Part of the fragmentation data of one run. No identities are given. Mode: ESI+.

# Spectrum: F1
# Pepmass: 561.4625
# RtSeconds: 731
peak_mz	intensity
559.5075	238
559.4312	999
559.3839	490
559.0434	120
501.3839	122
440.3519	132
394.7377	118
389.2760	122
386.2034	139
382.3409	125
333.2355	480
321.2374	134
313.2079	115
292.1936	147
291.1926	336
283.2058	118
264.1996	118
264.1188	115
263.1246	598
249.1444	238
248.1777	125
226.9516	127

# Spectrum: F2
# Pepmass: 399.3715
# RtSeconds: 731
peak_mz	intensity
397.4232	406
397.3412	515
397.2923	382
355.2086	367
321.2447	336
317.2896	328
233.1430	336
213.7614	414
174.1376	304
164.1115	343
163.1109	375
161.1342	367
146.1226	421
123.0318	382
121.0989	406
119.0966	476
109.1006	375
109.0646	999
107.0871	304
97.0677	414
95.0878	398
91.0861	390

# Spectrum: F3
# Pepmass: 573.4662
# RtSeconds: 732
peak_mz	intensity
571.4572	999
570.5998	152
554.5291	123
506.4091	123
363.2959	120
321.2470	174
303.2630	177
290.1911	133
281.1905	113
280.2487	115
280.1970	228
279.1921	795
277.1822	272
264.1538	120
238.1561	133
233.1107	128
229.1121	118
204.1352	118
202.2117	160
175.1150	113
160.0871	133
158.9610	120

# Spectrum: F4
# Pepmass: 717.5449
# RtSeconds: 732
peak_mz	intensity
714.5450	391
713.5431	359
613.4624	281
593.4330	410
441.3024	331
437.3182	644
395.2574	396
391.2529	295
332.1952	437
322.2417	304
321.2342	999
313.2155	345
305.2742	391
304.2688	644
304.1913	313
303.1859	525
289.1720	939
247.1637	309
245.1469	345
237.1446	741
217.1142	276
133.1021	276

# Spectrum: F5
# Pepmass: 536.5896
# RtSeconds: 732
peak_mz	intensity
534.5696	515
534.4134	648
534.0435	382
533.4099	523
532.1029	601
503.3547	421
487.8121	367
321.2369	460
311.1899	530
303.1555	421
289.1735	375
284.2966	695
282.3019	367
282.2786	726
256.2561	726
235.1277	359
209.1419	351
201.0860	999
195.0952	343
179.1046	351
177.1416	367
135.1143	414

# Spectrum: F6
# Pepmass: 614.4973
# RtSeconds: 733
peak_mz	intensity
612.5083	217
612.4572	454
611.4573	999
581.4938	194
575.4094	183
573.4634	198
469.3712	217
407.9261	183
389.2634	435
386.2769	336
385.2653	427
357.2391	244
333.1669	194
328.9408	179
306.1709	297
303.1863	275
293.2142	198
289.1952	202
275.1986	290
272.1681	328
249.1442	278
237.1498	198

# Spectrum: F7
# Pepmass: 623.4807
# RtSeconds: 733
peak_mz	intensity
621.4492	999
620.5112	303
620.4509	171
579.4406	152
559.4290	159
558.4567	169
523.4074	140
469.3636	197
468.3513	152
368.2607	296
367.2574	229
365.2411	178
341.3582	137
340.3490	149
322.2391	284
321.2360	395
280.1921	291
279.1899	990
249.1482	200
188.0398	185
164.1393	195
158.9636	161

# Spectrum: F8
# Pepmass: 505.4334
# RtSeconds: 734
peak_mz	intensity
503.5238	312
503.4076	999
502.4178	328
502.3763	217
486.5265	217
476.4893	254
467.3965	233
459.3274	212
458.3275	222
434.4655	227
340.1898	227
321.2422	391
276.1790	259
256.2978	227
256.2619	402
253.1879	222
247.1783	243
238.2178	264
220.0426	238
207.1349	280
133.1007	264
95.0818	212

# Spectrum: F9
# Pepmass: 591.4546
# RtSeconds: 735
peak_mz	intensity
589.4673	585
588.4613	414
587.4545	49
467.3539	56
386.2392	57
360.2613	56
344.2611	50
343.2536	123
342.2479	139
341.2432	999
320.2669	44
319.2563	50
314.2104	64
313.2096	251
311.2339	91
311.1297	47
301.2083	70
289.1776	67
278.2125	62
277.2167	59
273.1787	187
201.0864	109

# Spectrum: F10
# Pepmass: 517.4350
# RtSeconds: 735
peak_mz	intensity
515.4033	999
514.5311	99
514.4220	97
489.3212	163
476.4116	101
445.3065	111
353.2084	108
350.3713	106
347.1190	104
342.3115	101
249.8611	104
237.1054	732
236.9939	97
232.1199	99
228.1766	113
226.9536	106
219.0956	269
201.0928	127
193.1178	251
172.8189	101
162.0855	99
160.8716	97

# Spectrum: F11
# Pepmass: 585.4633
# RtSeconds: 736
peak_mz	intensity
583.4293	999
582.4540	334
582.3923	164
543.3913	225
517.4229	440
451.3539	181
422.1258	173
359.2519	615
358.2428	181
357.2362	526
355.2387	314
329.2015	181
319.2612	217
317.2108	173
304.1452	200
279.1910	498
258.1878	153
249.1445	237
231.0659	167
226.9516	303
224.2015	173
209.1423	162

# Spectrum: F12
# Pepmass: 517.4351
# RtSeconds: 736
peak_mz	intensity
515.5208	69
515.4048	999
515.3467	169
503.8782	85
476.2813	76
473.3061	68
450.3397	82
437.7290	90
433.4129	84
376.4019	79
345.9409	68
322.2223	74
313.1728	71
293.2034	77
252.1093	68
238.1122	126
237.1076	290
219.1030	66
205.1235	85
203.1003	66
153.1608	71
145.0970	66

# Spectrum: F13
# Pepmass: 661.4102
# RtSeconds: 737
peak_mz	intensity
659.5132	264
659.4648	772
657.4929	212
657.4557	227
612.5124	299
611.5060	202
598.4437	339
597.4455	697
591.4947	255
423.3207	202
341.2420	311
335.2398	205
329.2072	255
288.1646	324
287.1577	240
280.1955	342
279.1892	999
277.2173	202
247.1245	215
246.1563	249
226.9535	296
175.0764	233

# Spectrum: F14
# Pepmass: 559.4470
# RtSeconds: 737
peak_mz	intensity
557.4590	928
557.3999	628
556.4405	857
517.4197	433
497.3898	442
457.3456	424
430.3686	433
379.1252	424
335.2533	619
334.2401	530
333.2402	681
330.2458	566
321.2462	601
318.2297	424
306.1646	407
269.0843	477
264.1279	407
263.1223	999
251.1716	477
217.9046	451
150.0851	433
145.1029	469

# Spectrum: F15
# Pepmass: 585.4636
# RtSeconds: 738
peak_mz	intensity
583.4331	999
582.5244	74
582.4480	231
559.4929	77
554.3654	86
517.4272	118
470.3641	85
359.2557	124
358.2435	149
357.2377	150
341.2402	80
331.2227	101
330.1911	103
329.2083	121
315.1906	75
313.2064	98
309.2224	95
304.1499	95
291.1804	109
289.1744	146
279.1894	210
273.1826	87

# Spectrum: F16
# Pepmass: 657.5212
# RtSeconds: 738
peak_mz	intensity
655.4826	144
612.5049	170
611.5027	322
587.4615	143
527.4385	103
359.2541	97
333.2098	201
331.2225	92
330.2135	111
329.2107	152
327.1939	97
301.1773	311
288.1609	165
287.1612	999
261.1427	128
260.1751	98
259.1296	221
249.1766	112
247.1305	297
226.9504	152
207.0938	114
206.1243	92

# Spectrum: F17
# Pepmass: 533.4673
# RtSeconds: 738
peak_mz	intensity
531.5605	716
531.4282	999
530.5256	460
530.3907	610
511.1215	407
483.3723	477
348.3268	460
345.3356	416
284.2881	628
257.1123	469
251.2326	610
237.1206	557
235.1261	681
226.9535	583
211.1137	416
209.1230	504
205.0531	407
193.1275	451
158.9619	495
133.0593	442
119.0819	398
93.0651	583

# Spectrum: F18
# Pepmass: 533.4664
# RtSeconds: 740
peak_mz	intensity
531.4367	999
530.4112	193
518.4969	111
458.3649	148
384.3228	126
360.2628	124
340.3502	136
293.1405	156
279.1909	114
263.1219	109
253.1359	119
253.0951	252
235.7439	134
235.1329	111
233.1110	119
226.9515	366
210.1840	116
209.1162	188
191.1041	210
177.0847	116
158.9671	119
156.1890	106

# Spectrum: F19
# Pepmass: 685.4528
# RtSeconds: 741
peak_mz	intensity
683.5238	869
683.4529	804
681.5015	586
623.6048	532
619.4875	532
574.2324	619
536.3630	532
524.6141	564
427.1108	543
401.2751	706
397.2306	532
377.2382	532
362.2785	999
357.2351	543
345.1705	988
322.2487	586
321.2462	738
279.1897	825
250.1506	608
249.1471	760
222.1213	630
204.0768	597

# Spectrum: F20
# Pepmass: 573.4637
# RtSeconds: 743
peak_mz	intensity
571.4617	80
571.4265	139
570.4661	95
570.4373	62
570.3629	60
530.3866	82
527.5623	59
465.3096	59
395.2929	57
374.1937	61
341.2419	86
317.2460	72
289.1908	63
280.1976	218
279.1909	999
277.1744	101
261.1457	66
226.9543	72
216.1460	57
178.0044	63
147.1232	57
137.1492	62

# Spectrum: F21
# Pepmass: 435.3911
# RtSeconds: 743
peak_mz	intensity
433.4080	162
433.3426	999
432.4470	107
431.6788	110
407.3093	141
374.2592	124
365.0296	169
358.1869	141
347.2428	110
321.2379	200
320.8755	141
310.3343	158
299.0162	131
284.8670	148
242.2785	124
228.9536	131
226.9373	121
171.8971	124
163.1292	124
159.9696	145
111.9759	141
82.9491	127

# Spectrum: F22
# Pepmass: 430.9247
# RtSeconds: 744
peak_mz	intensity
429.3704	128
429.2477	62
421.3791	78
415.3703	62
373.3434	78
362.9268	78
345.3462	66
301.1849	62
294.9333	87
277.1633	78
261.1971	66
228.9604	71
227.9556	166
226.9501	999
219.1351	63
216.1402	65
191.1024	65
177.0868	80
165.0822	63
158.9620	373
155.0588	68
91.9795	60

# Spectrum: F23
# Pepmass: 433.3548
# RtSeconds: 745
peak_mz	intensity
430.4419	95
422.9655	115
386.1768	130
376.2985	181
363.3354	115
339.3581	137
331.2492	137
320.8561	121
277.2957	146
231.1329	115
228.9565	118
227.9547	108
226.9511	999
190.1570	204
163.1240	121
158.9628	582
147.1206	140
120.0828	159

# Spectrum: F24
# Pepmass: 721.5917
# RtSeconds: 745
peak_mz	intensity
719.8088	136
719.5170	357
719.4590	162
718.8226	144
685.4300	378
671.5355	126
657.4604	122
655.5022	158
482.4077	122
460.3294	120
459.3257	396
413.2692	140
395.2686	138
383.1983	120
345.2135	120
313.2135	327
289.1743	193
261.1561	120
249.1531	154
246.1518	132
245.1504	999
160.0828	150

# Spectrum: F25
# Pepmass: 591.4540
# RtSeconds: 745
peak_mz	intensity
589.4721	999
589.4070	292
588.4692	406
587.4630	203
587.3325	100
527.4329	100
494.5586	112
398.8339	134
343.2591	173
341.2428	428
339.2272	106
335.2541	100
322.2301	95
319.2236	138
318.9907	106
313.2105	156
302.2184	93
301.2193	127
281.9417	95
181.0899	97
167.0313	100
145.0974	93

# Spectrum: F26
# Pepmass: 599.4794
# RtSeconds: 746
peak_mz	intensity
597.6534	58
597.4452	999
596.6192	85
596.5189	54
596.4625	62
535.4190	43
430.9105	59
362.9260	91
357.2309	58
342.2430	68
341.2405	104
329.2079	53
321.2380	55
319.2203	63
289.1833	51
281.1987	66
280.1942	118
279.1911	803
249.1444	55
235.0924	210
226.9512	133
201.0912	48

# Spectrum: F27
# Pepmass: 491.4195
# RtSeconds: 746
peak_mz	intensity
489.4534	273
489.3872	381
489.3157	165
483.8036	194
463.9140	190
453.7336	158
443.8672	169
436.4930	162
433.8523	173
421.8806	187
363.6800	169
360.0529	158
343.2181	173
323.0589	198
315.7458	173
270.3138	999
269.0452	183
268.3046	162
242.2818	309
215.0116	169
213.0432	194
133.0955	190

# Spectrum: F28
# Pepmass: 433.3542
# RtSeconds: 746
peak_mz	intensity
431.4381	57
431.3561	83
430.2862	71
378.1920	77
364.3369	71
364.2989	73
363.3271	71
321.2370	103
301.1703	57
288.2556	81
227.9525	211
226.9501	999
207.7745	73
177.1420	107
166.1208	99
163.1160	75
159.9692	79
158.9646	215
105.0721	111

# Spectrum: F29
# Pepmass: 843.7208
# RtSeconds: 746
peak_mz	intensity
841.6880	152
841.5651	63
800.5656	70
779.4961	66
759.0002	64
711.4561	67
705.6020	91
705.5649	63
520.3854	63
497.2923	70
453.3716	73
452.3507	141
451.3525	210
435.3742	64
435.3427	252
434.3417	338
433.3408	999
326.8656	63
285.2123	69
260.2195	79
226.9534	168
123.0759	63

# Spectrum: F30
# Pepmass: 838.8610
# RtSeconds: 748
peak_mz	intensity
836.5907	110
835.6277	164
835.6074	158
835.5146	164
834.5630	139
702.8611	164
634.8755	135
566.8927	258
565.4345	104
545.2762	100
518.3317	98
511.3334	123
463.2250	96
451.3395	106
434.3490	102
430.9091	150
395.2211	102
362.9121	162
226.9500	999
226.7932	112
184.1020	100
146.1157	150

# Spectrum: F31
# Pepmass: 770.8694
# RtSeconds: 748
peak_mz	intensity
702.8683	80
645.4919	81
634.8846	86
622.4955	81
577.4190	77
514.8710	73
498.9017	156
495.3467	70
477.0950	78
444.3463	77
431.9483	72
430.9071	151
381.2256	69
362.9211	167
338.1529	80
323.2169	70
321.2270	98
314.2275	92
226.9496	999
225.1149	69
211.2261	67
201.0933	67

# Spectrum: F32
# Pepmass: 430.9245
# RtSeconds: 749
peak_mz	intensity
428.2969	57
427.9839	59
389.3176	63
363.9440	80
363.3747	119
362.3359	65
361.1889	63
277.2338	76
247.1706	81
228.9513	127
227.9465	57
226.9505	999
226.8391	88
198.0742	81
184.8921	65
183.0672	81
175.1144	67
165.0928	68
158.9623	143
142.0525	65

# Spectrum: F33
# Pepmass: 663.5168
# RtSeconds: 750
peak_mz	intensity
661.4775	999
661.3969	243
659.4981	91
599.4799	130
495.3398	85
343.2312	96
341.2429	85
335.2180	135
332.2230	126
330.2153	85
308.2281	124
289.1738	87
279.1943	130
277.1310	85
252.9585	85
237.1363	89
184.8894	85
173.0896	96
172.0334	89
158.9606	163
125.1320	111
108.0911	98

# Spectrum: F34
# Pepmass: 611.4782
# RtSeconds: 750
peak_mz	intensity
609.6810	136
609.4486	999
608.6664	194
608.5134	181
608.4343	203
608.3860	123
553.4473	118
521.4247	125
368.2744	116
357.2386	152
357.1981	317
330.1542	116
329.2076	127
295.2915	114
294.2173	129
293.2136	120
279.2107	149
229.1745	154
172.8909	140
165.0957	112
153.0732	123
129.0700	112

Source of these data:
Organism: Cyanobacteria
Acquired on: maXis
Preparation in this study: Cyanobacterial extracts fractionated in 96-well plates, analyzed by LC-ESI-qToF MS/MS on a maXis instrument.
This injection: method: LC-ESI-qToF MS/MS, maXis
Dataset: Cyanobacteria
